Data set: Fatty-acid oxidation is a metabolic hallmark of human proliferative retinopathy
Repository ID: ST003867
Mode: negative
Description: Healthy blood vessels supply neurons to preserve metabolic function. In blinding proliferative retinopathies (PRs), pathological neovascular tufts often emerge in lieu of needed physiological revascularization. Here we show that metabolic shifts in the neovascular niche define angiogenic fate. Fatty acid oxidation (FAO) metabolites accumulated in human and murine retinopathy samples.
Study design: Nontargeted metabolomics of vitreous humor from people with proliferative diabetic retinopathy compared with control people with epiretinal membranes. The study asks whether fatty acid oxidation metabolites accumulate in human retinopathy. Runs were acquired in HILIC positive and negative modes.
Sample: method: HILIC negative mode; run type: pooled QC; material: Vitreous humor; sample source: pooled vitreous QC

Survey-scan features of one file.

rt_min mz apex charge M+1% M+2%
5.23 178.946 1.4e5 - - -
5.23 176.949 1.4e6 - - -
5.23 129.019 2.9e5 - - -
5.24 141.011 5.4e5 - - -
5.24 146.046 2.8e5 - - -
5.24 156.997 8.1e5 - - -
5.24 247.041 5.8e5 - - -
5.24 97.976 3.0e5 - - -
5.25 105.019 5.5e5 - - -
5.25 212.065 3.2e5 - - -
5.25 116.072 2.2e5 - - -
5.25 100.969 1.4e5 - - -
5.25 175.953 5.1e5 1 19 32
5.25 78.966 4.3e5 - - -
5.25 167.014 2.0e5 - - -
5.26 167.025 5.9e5 - - -
5.26 108.996 1.4e6 - - -
5.26 132.030 1.5e5 - - -
5.27 249.024 2.6e5 - - -
5.28 129.056 6.6e5 - - -
5.28 71.014 1.8e5 - - -
5.28 115.004 5.4e5 - - -
5.28 124.015 2.7e5 - - -
5.28 271.006 1.7e5 - - -
5.28 115.820 1.4e5 - - -
5.29 76.970 1.2e6 - - -
5.29 169.025 2.4e5 - - -
5.30 168.019 5.9e5 1 7 -
5.30 335.050 3.1e5 - - -
5.31 108.996 1.4e6 - - -
5.31 105.019 5.9e5 - - -
5.31 189.003 3.0e5 - - -
5.31 71.014 2.1e5 - - -
5.32 124.015 2.3e5 - - -
5.32 197.032 6.7e5 - - -
5.34 141.012 4.8e5 - - -
5.34 90.028 1.7e5 - - -
5.35 129.019 3.0e5 - - -
5.35 214.079 1.7e5 - - -
5.35 175.053 2.1e5 - - -
5.37 293.176 1.4e5 - - -
5.38 212.089 1.5e5 - - -
5.38 235.064 1.5e5 - - -
5.39 71.014 1.9e5 - - -
5.39 137.024 1.6e5 - - -
5.40 286.047 1.4e5 - - -
5.41 135.030 7.8e5 - - -
5.41 141.011 4.5e5 - - -
5.41 129.019 3.2e5 - - -
5.41 204.971 1.6e5 - - -
5.41 209.074 1.6e5 - - -
5.41 115.004 3.7e5 - - -
5.41 488.287 1.9e5 - - -
5.42 119.017 8.7e5 - - -
5.42 191.020 4.3e5 - - -
5.42 76.970 1.5e6 - - -
5.42 113.022 9.8e5 - - -
5.43 492.286 1.6e5 - - -
5.43 487.284 1.4e5 - - -
5.43 119.017 8.4e5 1 3 -
5.43 120.425 1.4e5 - - -
5.44 71.014 2.1e5 - - -
5.45 141.012 4.8e5 - - -
5.46 515.304 1.6e5 - - -
5.46 119.017 8.4e5 - - -
5.46 129.019 3.1e5 - - -
5.46 283.264 2.0e5 - - -
5.46 476.291 1.8e5 - - -
5.46 138.020 1.6e5 - - -
5.46 238.994 1.6e5 - - -
5.49 132.996 3.0e5 - - -
5.49 155.947 4.0e5 - - -
5.49 115.004 2.9e5 - - -
5.49 88.012 1.9e5 - - -
5.49 497.276 1.5e5 - - -
5.49 391.239 1.4e5 - - -
5.49 100.934 3.3e5 - - -
5.50 212.086 3.2e5 - - -
5.50 172.965 1.4e5 - - -
5.50 71.014 1.6e5 - - -
5.51 108.996 1.5e6 - - -
5.51 76.970 1.3e6 - - -
5.51 141.012 4.4e5 - - -
5.52 299.081 5.3e5 - - -
5.52 119.017 7.7e5 1 3 -
5.52 514.303 4.6e5 - - -
5.53 90.986 2.8e5 - - -
5.53 115.004 2.7e5 - - -
5.53 105.019 8.3e5 - - -
5.55 416.270 3.4e5 - - -
5.56 274.060 2.2e5 - - -
5.56 71.014 1.7e5 - - -
5.56 175.036 2.3e5 - - -
5.57 141.012 3.9e5 - - -
5.57 115.004 2.4e5 - - -
5.58 254.961 5.4e5 - - -
5.59 76.970 1.4e6 - - -
5.59 119.017 8.1e5 - - -
5.59 141.012 4.0e5 - - -
5.59 105.019 8.4e5 - - -
5.59 175.036 2.3e5 - - -
5.61 71.014 1.6e5 - - -
5.61 212.086 3.3e5 - - -
5.61 175.051 2.5e5 - - -
5.62 119.017 7.3e5 - - -
5.63 175.052 1.6e5 - - -
5.64 119.017 6.4e5 - - -
5.64 115.004 1.9e5 - - -
5.66 115.004 1.8e5 - - -
5.66 71.014 1.6e5 - - -
5.66 212.089 1.4e5 - - -
5.67 141.012 3.8e5 - - -
5.67 119.017 7.1e5 - - -
5.68 274.105 2.1e5 - - -
5.69 76.970 1.4e6 - - -
5.69 141.012 4.0e5 1 14 -
5.70 135.030 6.4e5 - - -
5.70 105.019 9.1e5 1 3 -
5.70 115.004 1.9e5 - - -
5.70 213.074 1.8e5 - - -
5.70 212.066 3.3e5 - - -
5.72 96.976 1.5e6 - - -
5.72 76.970 1.5e6 - - -
5.73 99.006 1.6e6 - - -
5.73 119.017 6.7e5 - - -
5.73 71.014 1.4e5 - - -
5.74 105.019 9.2e5 - - -
5.74 175.036 2.2e5 - - -
5.74 141.012 3.7e5 - - -
5.76 71.014 1.4e5 - - -
5.77 175.037 2.0e5 - - -
5.78 175.036 2.3e5 - - -
5.78 129.019 2.1e5 - - -
5.79 96.976 1.6e6 - - -
5.79 115.004 1.8e5 - - -
5.80 76.970 1.5e6 - - -
5.80 105.019 1.0e6 - - -
5.80 101.024 2.5e5 - - -
5.81 127.002 1.1e6 - - -
5.82 141.012 3.1e5 - - -
5.82 212.067 2.6e5 - - -
5.83 177.040 1.1e6 - - -
5.83 105.019 9.1e5 - - -
5.83 158.989 2.8e5 - - -
5.84 493.318 5.8e5 - - -
5.84 129.019 2.1e5 - - -
5.85 172.965 1.5e5 - - -
5.85 414.255 1.5e5 - - -
5.86 105.019 1.1e6 1 3 -
5.86 156.997 2.7e5 - - -
5.86 115.004 1.7e5 - - -
5.86 96.976 1.4e6 - - -
5.86 127.001 1.3e6 - - -
5.87 119.017 6.8e5 - - -
5.87 71.014 1.5e5 - - -
5.87 141.012 2.6e5 - - -
5.88 635.360 1.6e5 1 37 -
5.88 105.019 1.0e6 - - -
5.88 175.036 2.1e5 - - -
5.88 475.307 1.5e5 - - -
5.88 581.371 1.4e5 - - -
5.89 141.011 3.2e5 - - -
5.89 511.274 1.4e5 - - -
5.90 260.974 1.6e5 - - -
5.91 129.019 2.4e5 - - -
5.92 172.966 1.5e5 - - -
5.93 99.006 1.4e6 - - -
5.93 113.022 7.2e5 - - -
5.93 119.017 6.4e5 - - -
5.93 175.036 2.4e5 - - -
5.95 127.001 1.2e6 - - -
5.96 105.019 1.0e6 - - -
5.96 156.997 2.1e5 - - -
5.97 115.004 1.5e5 - - -
5.99 175.036 2.0e5 - - -
6.00 105.019 1.0e6 - - -
6.00 175.025 1.1e6 - - -
6.00 172.966 1.5e5 - - -
6.01 494.321 1.5e5 - - -
6.01 397.172 1.4e5 - - -
6.02 141.012 2.8e5 - - -
6.02 172.950 1.5e5 - - -
6.03 214.079 1.7e5 - - -
6.03 450.276 1.5e5 - - -
6.04 175.025 1.1e6 - - -
6.05 212.065 3.5e5 - - -
6.05 108.996 1.2e6 - - -
6.07 212.065 3.8e5 - - -
6.07 172.950 1.4e5 - - -
6.09 177.040 1.1e6 - - -
6.09 115.004 1.5e5 - - -
6.09 119.017 6.0e5 - - -
6.09 353.146 1.8e5 - - -
6.09 172.966 1.5e5 - - -
6.13 135.030 5.5e5 - - -
6.13 175.035 2.1e5 - - -
6.13 105.019 1.1e6 - - -
6.13 119.017 6.1e5 - - -
6.15 115.004 1.5e5 - - -
6.16 142.020 1.6e6 - - -
6.16 108.996 1.2e6 - - -
6.16 127.001 1.1e6 - - -
6.16 599.381 1.9e5 - - -
6.16 172.950 1.4e5 - - -
6.18 141.011 2.5e5 - - -
6.18 175.036 2.1e5 - - -
6.18 175.025 8.9e5 - - -
6.18 172.964 1.6e5 - - -
6.19 116.929 4.3e5 - - -
6.20 135.030 5.9e5 - - -
6.20 175.051 2.1e5 - - -
6.20 138.020 1.5e5 - - -
6.20 120.013 2.8e5 - - -
6.21 270.935 1.7e5 - - -
6.21 239.017 1.1e6 1 7 11
6.21 108.996 1.1e6 - - -
6.22 115.004 1.4e5 - - -
6.22 127.001 9.6e5 - - -
6.23 99.007 1.1e6 - - -
6.23 108.996 1.1e6 - - -
6.24 127.001 1.0e6 - - -
6.25 71.014 1.5e5 - - -
6.25 172.966 1.5e5 - - -
6.26 105.019 1.2e6 - - -
6.26 519.333 1.6e5 - - -
6.26 142.020 1.6e6 - - -
6.26 463.307 1.7e5 - - -
6.27 141.012 2.4e5 - - -
6.27 108.996 1.3e6 - - -
6.27 90.986 1.7e5 - - -
6.28 76.970 1.5e6 - - -
6.28 129.019 2.1e5 - - -
6.28 172.950 1.4e5 - - -
6.30 172.952 1.4e5 - - -
6.32 76.970 1.5e6 - - -
6.32 141.011 2.2e5 - - -
6.32 105.019 1.2e6 - - -
6.34 87.009 1.6e6 - - -
6.34 142.020 1.3e6 1 3 -
6.34 108.996 1.2e6 - - -
6.34 212.067 2.6e5 - - -
6.37 115.004 1.5e5 - - -
6.37 142.020 1.3e6 - - -
6.37 141.012 2.1e5 - - -
6.37 617.350 1.4e5 - - -
6.37 175.025 7.8e5 - - -
6.38 172.965 1.6e5 - - -
6.40 127.001 8.0e5 - - -
6.41 108.996 1.1e6 - - -
6.41 119.017 4.9e5 - - -
6.41 116.929 4.8e5 - - -
6.42 127.001 8.6e5 - - -
6.42 172.965 1.7e5 - - -
6.42 87.009 1.3e6 - - -
6.44 115.004 1.5e5 - - -
6.44 142.020 1.3e6 - - -
6.44 175.025 6.5e5 - - -
6.44 175.036 2.2e5 - - -
6.46 141.012 2.1e5 - - -
6.46 172.950 1.6e5 - - -
6.46 76.970 1.4e6 - - -
6.47 127.001 7.8e5 - - -
6.48 76.970 1.5e6 - - -
6.48 105.019 1.3e6 - - -
6.48 129.019 2.0e5 - - -
6.50 142.020 1.2e6 - - -
6.50 108.996 1.2e6 - - -
6.50 87.009 1.1e6 - - -
6.50 119.017 5.8e5 - - -
6.50 435.276 1.8e5 - - -
6.50 334.144 1.4e5 - - -
6.51 127.001 8.8e5 - - -
6.51 141.012 2.2e5 - - -
6.54 116.929 5.2e5 - - -
6.54 212.066 3.1e5 - - -
6.54 141.012 2.2e5 - - -
6.54 172.950 1.8e5 - - -
6.54 175.036 2.1e5 - - -
6.55 127.001 7.9e5 - - -
6.56 141.012 1.5e5 - - -
6.57 135.030 4.9e5 - - -
6.57 115.004 1.8e5 - - -
6.57 172.966 1.6e5 - - -
6.58 142.020 1.1e6 - - -
6.58 212.085 2.9e5 - - -
6.59 116.929 5.0e5 - - -
6.59 115.004 1.7e5 - - -
6.60 76.970 1.5e6 - - -
6.60 212.065 2.8e5 - - -
6.62 87.009 9.0e5 - - -
6.62 141.011 1.9e5 - - -
6.62 175.036 1.9e5 - - -
6.62 364.239 3.0e5 - - -
6.63 172.965 2.0e5 - - -
6.67 127.001 6.8e5 - - -
6.67 129.019 2.4e5 - - -
6.67 175.036 1.9e5 - - -
6.67 172.950 1.6e5 - - -
6.69 127.001 6.7e5 - - -
6.69 116.929 5.5e5 - - -
6.70 127.001 6.6e5 - - -
6.70 212.065 2.9e5 - - -
6.70 141.012 1.8e5 - - -
6.71 105.019 1.3e6 - - -
6.73 108.996 1.2e6 - - -
6.74 115.004 2.3e5 - - -
6.74 142.020 1.0e6 - - -
6.74 127.001 6.8e5 - - -
6.75 212.065 2.9e5 - - -
6.75 212.067 2.8e5 - - -
6.76 212.086 2.9e5 - - -
6.77 108.996 1.1e6 - - -
6.79 142.020 1.1e6 - - -
6.79 172.966 1.9e5 - - -
6.80 119.017 5.1e5 - - -
6.80 194.906 4.1e5 - - -
6.81 71.014 1.5e5 - - -
6.81 141.012 1.6e5 - - -
6.82 199.969 1.6e6 - - -
6.83 108.996 1.1e6 - - -
6.85 135.030 4.7e5 - - -
6.85 172.950 1.7e5 - - -
6.85 105.019 1.2e6 - - -
6.86 119.017 5.4e5 - - -
6.86 129.019 2.0e5 - - -
6.86 115.004 3.1e5 - - -
6.87 105.019 1.2e6 - - -
6.89 425.292 4.6e5 1 19 -
6.90 172.950 1.9e5 - - -
6.90 212.067 2.9e5 - - -
6.90 172.950 2.0e5 - - -
6.91 108.996 1.0e6 - - -
6.91 115.004 4.1e5 - - -
6.92 99.006 7.3e5 - - -
6.94 99.006 6.9e5 - - -
6.94 119.017 4.9e5 - - -
6.94 212.065 3.4e5 - - -
6.95 442.271 1.4e5 - - -
6.95 105.019 1.5e6 1 4 -
6.95 141.011 1.5e5 - - -
6.96 127.001 6.5e5 - - -
6.97 115.004 5.7e5 - - -
6.98 172.965 2.0e5 - - -
7.00 115.004 6.8e5 - - -
7.01 188.057 8.2e5 - - -
7.02 90.986 1.7e5 - - -
7.03 121.030 1.9e5 - - -
7.03 105.019 1.2e6 - - -
7.03 108.996 1.1e6 - - -
7.03 115.004 7.3e5 - - -
7.03 119.017 5.6e5 - - -
7.03 212.086 2.7e5 - - -
7.04 172.952 2.1e5 - - -
7.05 205.072 3.5e5 1 7 -
7.05 175.035 1.9e5 - - -
7.05 142.999 2.1e5 - - -
7.06 172.965 2.2e5 - - -
7.06 187.061 2.1e5 - - -
7.09 141.012 1.4e5 - - -
7.09 173.046 3.2e5 - - -
7.10 88.040 2.8e5 - - -
7.11 130.051 9.1e5 - - -
7.11 127.001 5.8e5 - - -
7.11 156.030 2.3e5 - - -
7.11 142.999 2.2e5 - - -
7.13 243.160 1.7e5 - - -
7.13 145.051 8.8e5 - - -
7.13 187.098 5.6e5 1 10 -
7.13 159.066 4.3e5 1 6 -
7.13 114.020 3.4e5 - - -
7.13 99.045 3.2e5 - - -
7.13 173.082 2.6e5 - - -
7.13 172.951 2.1e5 - - -
7.13 141.011 1.4e5 - - -
7.14 108.996 1.1e6 - - -
7.15 142.020 8.0e5 - - -
7.15 145.051 9.9e5 - - -
7.15 142.999 2.3e5 - - -
7.16 175.061 2.3e5 - - -
7.17 145.051 1.0e6 1 7 -
7.17 117.019 5.9e5 - - -
7.17 142.999 2.0e5 - - -
7.18 175.061 2.2e5 - - -
7.19 175.050 1.8e5 - - -
7.20 105.019 1.3e6 - - -
7.20 108.996 1.1e6 - - -
7.20 175.061 2.2e5 - - -
7.21 191.056 2.7e5 - - -
7.21 142.999 2.0e5 - - -
7.22 89.025 1.5e6 - - -
7.22 152.986 1.5e5 - - -
7.22 177.040 1.2e6 - - -
7.22 129.019 3.6e5 - - -
7.23 105.019 1.2e6 - - -
7.23 145.051 5.7e5 - - -
7.23 87.045 3.9e5 - - -
7.23 175.036 1.8e5 - - -
7.23 147.030 1.3e6 - - -
7.23 73.029 1.0e6 - - -
7.23 172.966 2.1e5 - - -
